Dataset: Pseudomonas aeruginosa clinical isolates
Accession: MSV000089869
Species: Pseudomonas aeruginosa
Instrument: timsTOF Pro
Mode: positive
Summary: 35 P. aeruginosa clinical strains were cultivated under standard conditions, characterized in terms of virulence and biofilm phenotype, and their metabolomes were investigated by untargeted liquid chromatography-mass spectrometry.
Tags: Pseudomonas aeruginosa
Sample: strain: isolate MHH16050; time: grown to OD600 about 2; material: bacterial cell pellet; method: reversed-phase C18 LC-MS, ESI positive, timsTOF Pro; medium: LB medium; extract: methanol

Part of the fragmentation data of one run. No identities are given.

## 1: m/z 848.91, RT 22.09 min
strong (>30%): 91.46 226.71 363.10 431.72
medium (5-30%): 156.95 158.95 164.87 227.71 292.74 294.75

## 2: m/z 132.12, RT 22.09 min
strong (>30%): 63.65 65.63
medium (5-30%): 71.67 74.65 77.64 105.43 132.22
weak (<5%): 72.72 117.32

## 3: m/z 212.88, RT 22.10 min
strong (>30%): 169.01 170.01 212.88
medium (5-30%): 93.52 117.32 142.15 149.18 155.07 171.01 197.90

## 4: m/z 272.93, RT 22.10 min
strong (>30%): 159.05 272.93
medium (5-30%): 69.74 81.51 130.23 147.06 160.02 174.97 272.97
weak (<5%): 272.90

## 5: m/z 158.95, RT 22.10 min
strong (>30%): 91.46
medium (5-30%): 65.68 92.28 116.32 157.08 159.15

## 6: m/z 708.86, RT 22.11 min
strong (>30%): 91.46 158.95 226.71 363.09 431.72
medium (5-30%): 101.46 162.02 294.76 432.73 708.68

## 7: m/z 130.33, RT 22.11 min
strong (>30%): 88.62 130.33
medium (5-30%): 46.92 57.84 89.61 130.03

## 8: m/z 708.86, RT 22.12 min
strong (>30%): 91.46 226.71
medium (5-30%): 156.95 158.95 292.74 294.75 363.09 708.69
weak (<5%): 224.70 288.00

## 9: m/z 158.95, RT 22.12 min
strong (>30%): 91.46
medium (5-30%): 65.69 91.53 100.48 115.33 128.24 130.23
weak (<5%): 92.11 141.18 159.08

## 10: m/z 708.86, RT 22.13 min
strong (>30%): 91.46 226.71
medium (5-30%): 156.95 158.95 292.74 363.09 708.69
weak (<5%): 224.70 227.71 294.75

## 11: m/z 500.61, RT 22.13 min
strong (>30%): 91.46 158.95 226.71
medium (5-30%): 224.70 227.71 294.75
weak (<5%): 101.47 228.71 414.01 499.04

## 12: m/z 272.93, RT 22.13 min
strong (>30%): 272.93
medium (5-30%): 124.30 158.05 170.89 171.99 174.97 187.92 199.96 236.93 272.97

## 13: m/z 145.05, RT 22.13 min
strong (>30%): 63.65 132.12
medium (5-30%): 104.32 122.19
weak (<5%): 91.41 105.32 145.05

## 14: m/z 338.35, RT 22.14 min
strong (>30%): 55.84 57.84 69.74 71.74 81.64 83.63 95.53 97.53 128.29 139.22

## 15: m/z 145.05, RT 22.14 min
strong (>30%): 63.65 132.12
medium (5-30%): 104.32 122.19
weak (<5%): 86.62 133.11 145.15

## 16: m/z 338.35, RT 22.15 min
strong (>30%): 57.84 69.74 71.74 81.64 83.63 85.63 95.53 97.53 125.30 135.25

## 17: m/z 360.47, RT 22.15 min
strong (>30%): 156.95 224.70
medium (5-30%): 91.46 137.25 143.15 170.03 233.89 261.91 292.94 360.48

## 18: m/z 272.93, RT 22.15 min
strong (>30%): 272.93
medium (5-30%): 74.72 99.50 144.16 146.12 151.14 154.08 159.05 187.92 230.89

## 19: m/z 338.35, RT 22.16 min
strong (>30%): 57.84 69.74 71.74 83.63 95.53 97.53 100.48 111.43 121.33 135.25

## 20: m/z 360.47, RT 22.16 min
strong (>30%): 156.95
medium (5-30%): 91.46 142.24 224.70 258.87 293.99 315.07
weak (<5%): 99.33 145.16 360.48

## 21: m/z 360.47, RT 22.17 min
strong (>30%): 156.95 224.70
medium (5-30%): 91.46 101.46 158.95 165.88 170.53 174.87 302.99 316.09

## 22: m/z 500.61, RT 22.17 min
strong (>30%): 91.46 158.95 226.71
medium (5-30%): 89.55
weak (<5%): 92.45 122.32 159.95 224.70 225.70 294.75

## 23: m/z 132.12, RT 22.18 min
strong (>30%): 63.65 65.63
medium (5-30%): 56.83 67.74 89.53 105.41 106.42
weak (<5%): 64.23

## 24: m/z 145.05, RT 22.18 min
strong (>30%): 63.65 132.12
medium (5-30%): 104.32 122.19
weak (<5%): 133.11

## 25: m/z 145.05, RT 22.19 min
strong (>30%): 63.65 132.12
medium (5-30%): 104.32 122.19

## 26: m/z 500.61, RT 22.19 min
strong (>30%): 91.46 158.95 226.71
medium (5-30%): 101.46 156.95
weak (<5%): 159.95 225.70 227.37 263.92 499.05

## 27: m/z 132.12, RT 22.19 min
strong (>30%): 63.65 65.63
medium (5-30%): 46.93 56.83 65.64 71.73 73.70 77.64 90.50 93.39

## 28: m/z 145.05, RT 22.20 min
strong (>30%): 63.65 122.19 132.12
medium (5-30%): 104.32
weak (<5%): 133.11 145.15

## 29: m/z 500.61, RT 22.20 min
strong (>30%): 91.46 158.95 226.71
medium (5-30%): 101.46 156.95 224.70
weak (<5%): 63.70 188.83 227.71 247.88

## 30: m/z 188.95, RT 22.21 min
strong (>30%): 171.01 188.95
medium (5-30%): 89.53 91.53 115.33 118.32 127.24 143.14 143.15 169.01

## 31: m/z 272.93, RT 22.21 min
strong (>30%): 272.93
medium (5-30%): 123.33 143.16 146.12 159.05 160.06 172.00 203.82
weak (<5%): 241.84

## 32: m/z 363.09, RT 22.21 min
strong (>30%): 91.46 158.95
medium (5-30%): 226.71

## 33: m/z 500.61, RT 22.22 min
strong (>30%): 91.46 158.95 226.71
medium (5-30%): 133.23 156.95 159.95 224.70
weak (<5%): 59.82 69.72 470.65

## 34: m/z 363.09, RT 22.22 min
strong (>30%): 91.46 158.95
medium (5-30%): 226.71

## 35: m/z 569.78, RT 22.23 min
strong (>30%): 91.46 226.71
medium (5-30%): 158.95 224.70 569.45
weak (<5%): 60.80 84.62 92.45 227.71 228.71

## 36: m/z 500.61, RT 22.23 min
strong (>30%): 91.46 158.95 226.71
medium (5-30%): 156.95 159.95 224.70 227.71
weak (<5%): 159.02 228.71 292.74

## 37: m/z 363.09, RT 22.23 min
strong (>30%): 91.46 158.95
medium (5-30%): 226.71
weak (<5%): 92.45

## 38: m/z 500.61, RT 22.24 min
strong (>30%): 91.46 158.95 226.71
weak (<5%): 59.82 156.95 159.95 190.92 227.71 292.74 295.83

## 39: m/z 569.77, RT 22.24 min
strong (>30%): 91.46 226.71
medium (5-30%): 156.95 158.95 224.70 569.45
weak (<5%): 63.70 227.71 228.71 292.74

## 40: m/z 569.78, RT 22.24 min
strong (>30%): 91.46 226.71
medium (5-30%): 158.95 292.74
weak (<5%): 156.96 224.70 227.71 294.75 363.10 569.45

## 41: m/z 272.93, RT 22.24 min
strong (>30%): 272.93
medium (5-30%): 68.69 81.51 146.12 156.95 158.05 159.05 167.01 185.99 272.96

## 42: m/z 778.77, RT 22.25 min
strong (>30%): 91.46 226.71
medium (5-30%): 156.95 158.95 165.07 192.94 294.75 363.09 429.68 442.22

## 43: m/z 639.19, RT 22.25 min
strong (>30%): 91.46 226.71
medium (5-30%): 158.95 227.71 292.74 363.09 638.94
weak (<5%): 149.07 224.70 294.76

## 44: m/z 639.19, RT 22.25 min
strong (>30%): 226.71
medium (5-30%): 91.46 158.95 224.70 292.74 638.94
weak (<5%): 156.95 227.71 294.75 363.09

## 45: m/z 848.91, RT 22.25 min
strong (>30%): 91.46 156.95 158.95 226.71 363.09
medium (5-30%): 101.46 292.74 294.75 361.07 431.72

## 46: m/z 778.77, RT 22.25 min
strong (>30%): 91.46 226.71
medium (5-30%): 81.58 158.95 165.07 193.95 292.74 294.75 363.09 431.72

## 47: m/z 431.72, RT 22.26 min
strong (>30%): 91.46 158.95 226.71
medium (5-30%): 101.46
weak (<5%): 92.45 156.95 430.10

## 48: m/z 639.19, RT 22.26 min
strong (>30%): 91.46 226.71
medium (5-30%): 158.95 292.74
weak (<5%): 81.52 162.91 242.67 294.76 363.10 638.84

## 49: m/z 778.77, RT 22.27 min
strong (>30%): 91.46 226.71
medium (5-30%): 156.95 158.95 165.06 193.95 292.74 294.75 363.09 431.72

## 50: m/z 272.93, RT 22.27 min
strong (>30%): 272.93
medium (5-30%): 68.69 130.24 137.10 140.13 159.05 185.92 272.97
weak (<5%): 227.89 257.87

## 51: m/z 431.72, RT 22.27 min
strong (>30%): 91.46 158.95 226.71
medium (5-30%): 101.46 159.95 430.10
weak (<5%): 59.82 85.63 100.51 432.06

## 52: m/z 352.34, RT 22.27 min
strong (>30%): 81.51 81.58 91.45 193.95
medium (5-30%): 94.48 95.48 108.38 150.13 156.95 165.07

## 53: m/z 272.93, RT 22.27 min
strong (>30%): 272.93
medium (5-30%): 91.46 120.28 131.25 151.14 172.00 185.95 213.88 272.97
weak (<5%): 79.64

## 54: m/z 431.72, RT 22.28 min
strong (>30%): 91.46 158.95 226.71
medium (5-30%): 101.46 430.10
weak (<5%): 59.82 159.95 224.70 432.07

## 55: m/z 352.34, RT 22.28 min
strong (>30%): 81.51 81.58 193.95
medium (5-30%): 67.69 91.46 94.48 150.13 165.06 209.90 210.90

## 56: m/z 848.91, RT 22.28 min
strong (>30%): 91.46 226.71 363.09
medium (5-30%): 156.95 158.95 292.74 294.76 431.72
weak (<5%): 115.36 224.70

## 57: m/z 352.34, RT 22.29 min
strong (>30%): 81.58 193.94
medium (5-30%): 81.51 91.46 109.38 156.95 158.95 165.07 209.90
weak (<5%): 82.58

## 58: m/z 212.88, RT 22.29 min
strong (>30%): 169.01 212.88
medium (5-30%): 144.16 170.01 197.90 198.89
weak (<5%): 115.33 128.23 140.15 197.91

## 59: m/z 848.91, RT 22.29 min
strong (>30%): 91.46 226.71
medium (5-30%): 101.46 156.95 158.95 292.74 294.75 363.09 431.71
weak (<5%): 79.65

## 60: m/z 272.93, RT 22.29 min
strong (>30%): 272.93
medium (5-30%): 99.49 136.13 147.12 149.14 160.05 174.97 257.87 272.86 272.97
